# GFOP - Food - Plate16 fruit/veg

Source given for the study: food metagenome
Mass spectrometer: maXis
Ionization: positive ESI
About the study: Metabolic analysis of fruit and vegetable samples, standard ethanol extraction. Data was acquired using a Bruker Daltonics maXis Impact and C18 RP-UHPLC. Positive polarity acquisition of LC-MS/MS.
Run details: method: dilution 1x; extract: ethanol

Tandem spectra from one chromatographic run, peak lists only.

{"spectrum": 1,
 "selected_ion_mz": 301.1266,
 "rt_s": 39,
 "msms": [[85.0295, 1024], [120.0808, 514], [121.0660, 461], [133.0757, 509], [137.0584, 880], [139.0409, 732], [144.0792, 567], [145.0474, 403], [151.0760, 477], [156.0690, 419], [163.0404, 764], [177.0009, 551], [187.0752, 710], [235.1164, 1135], [263.1079, 440], [264.1576, 509], [281.1225, 429], [284.1880, 414], [301.1258, 10000]]}

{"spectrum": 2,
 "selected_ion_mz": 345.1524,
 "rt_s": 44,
 "msms": [[123.0424, 714], [127.0411, 528], [139.0021, 307], [154.0485, 707], [155.0695, 455], [164.0755, 459], [174.0920, 696], [177.0549, 497], [181.0560, 269], [183.0659, 1262], [210.0735, 290], [218.0847, 379], [225.0755, 928], [228.0864, 345], [238.0726, 355], [246.0801, 286], [264.0811, 435], [282.1011, 414], [327.1440, 283], [343.1355, 390], [345.1531, 10000]]}

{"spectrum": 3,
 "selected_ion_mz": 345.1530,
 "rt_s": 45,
 "msms": [[123.0460, 364], [155.0559, 446], [155.0718, 532], [174.0892, 700], [177.0523, 355], [183.0652, 1582], [200.0657, 577], [218.0795, 437], [225.0789, 873], [237.0300, 432], [264.0869, 391], [282.0987, 437], [327.1372, 741], [343.1378, 632], [345.1533, 10000]]}

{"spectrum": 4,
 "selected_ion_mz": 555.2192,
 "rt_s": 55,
 "msms": [[132.0801, 148], [144.0809, 235], [146.0599, 1028], [147.0629, 107], [159.0923, 324], [188.0707, 10000], [189.0741, 1356], [205.0978, 2817], [206.1001, 368]]}

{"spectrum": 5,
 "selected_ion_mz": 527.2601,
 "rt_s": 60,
 "msms": [[125.0945, 158], [132.0811, 148], [143.1083, 295], [144.0773, 171], [145.0274, 122], [146.0611, 1082], [147.0662, 180], [159.0913, 276], [177.0551, 2496], [178.0602, 442], [188.0708, 10000], [189.0737, 1144], [190.0757, 227], [205.0979, 2749], [206.1010, 419], [248.1274, 227], [265.1543, 2156], [266.1562, 319], [267.1720, 191], [349.2134, 142], [366.2260, 405], [367.2238, 430]]}

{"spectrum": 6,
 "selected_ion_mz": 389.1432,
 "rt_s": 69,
 "msms": [[117.0334, 319], [127.0376, 338], [145.0286, 2605], [146.0333, 350], [147.0453, 331], [149.0580, 454], [177.0554, 4944], [178.0539, 638], [181.0527, 316], [185.0455, 762], [191.1426, 412], [207.0660, 773], [227.0903, 627], [227.1251, 323], [237.0299, 381], [245.0985, 431], [279.0760, 658], [297.0874, 1042], [327.1416, 1119], [329.1219, 408], [387.1639, 670], [389.1444, 10000]]}

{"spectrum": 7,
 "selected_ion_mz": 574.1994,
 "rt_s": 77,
 "msms": [[103.0391, 162], [127.0394, 322], [136.0617, 10000], [137.0628, 654], [145.0506, 279], [175.0601, 833], [229.0743, 185], [247.0778, 225], [403.1226, 194], [403.1766, 280], [445.2191, 177], [477.2698, 176], [478.2558, 172], [495.2899, 283], [496.2865, 160], [511.2826, 466], [539.2756, 312], [540.2588, 204], [556.1868, 565], [557.2865, 2578], [558.2897, 797], [574.1991, 1538]]}

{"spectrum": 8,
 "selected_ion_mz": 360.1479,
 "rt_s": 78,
 "msms": [[105.0333, 440], [109.0657, 739], [116.9885, 434], [117.0037, 632], [121.0697, 491], [122.0283, 536], [132.0107, 1343], [137.0586, 1162], [145.1034, 541], [147.1169, 536], [165.0549, 10000], [165.0898, 717], [166.0590, 1252], [177.0571, 530], [178.0540, 474], [183.0643, 446], [197.0742, 457], [203.1071, 722], [221.1156, 936], [222.1217, 468]]}

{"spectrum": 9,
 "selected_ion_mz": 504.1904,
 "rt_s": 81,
 "msms": [[133.1012, 289], [137.0599, 499], [145.0508, 336], [147.1168, 277], [149.0600, 1849], [161.0956, 2426], [162.1031, 385], [165.0544, 9526], [166.0578, 1320], [175.1126, 387], [188.0828, 427], [202.1068, 340], [203.1070, 10000], [204.1107, 1633], [207.1377, 1079], [221.1169, 1235], [222.1196, 368], [309.0959, 855], [340.2096, 403], [501.1896, 271], [501.2423, 747], [502.2545, 476]]}

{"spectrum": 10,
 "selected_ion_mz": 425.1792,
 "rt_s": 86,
 "msms": [[119.0855, 633], [121.0983, 640], [145.1031, 566], [147.0819, 673], [159.0776, 893], [163.0340, 546], [165.0891, 620], [172.0872, 546], [175.0756, 699], [175.1117, 533], [177.0544, 2505], [177.1240, 566], [187.1078, 673], [203.1084, 720], [211.1093, 1053], [247.1331, 1786], [265.1392, 679], [343.1715, 786], [425.1780, 10000]]}

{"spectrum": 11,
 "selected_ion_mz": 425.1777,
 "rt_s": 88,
 "msms": [[119.0861, 638], [135.0784, 710], [137.0945, 513], [157.1021, 464], [159.1135, 510], [161.0947, 604], [165.0946, 461], [173.1337, 491], [175.0767, 1016], [175.1136, 619], [177.0557, 767], [183.1167, 506], [187.1132, 653], [201.1298, 1132], [203.1082, 736], [211.1150, 770], [217.1234, 623], [219.1398, 762], [229.1212, 823], [247.1329, 2125], [265.1440, 4092], [425.1783, 10000]]}

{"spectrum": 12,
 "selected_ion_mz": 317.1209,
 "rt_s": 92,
 "msms": [[77.0381, 413], [105.0338, 10000], [106.0366, 668], [111.0086, 459], [123.0450, 438], [145.0277, 479], [149.0609, 2080], [150.0615, 525], [153.0528, 510], [315.1433, 642], [317.1207, 9507]]}
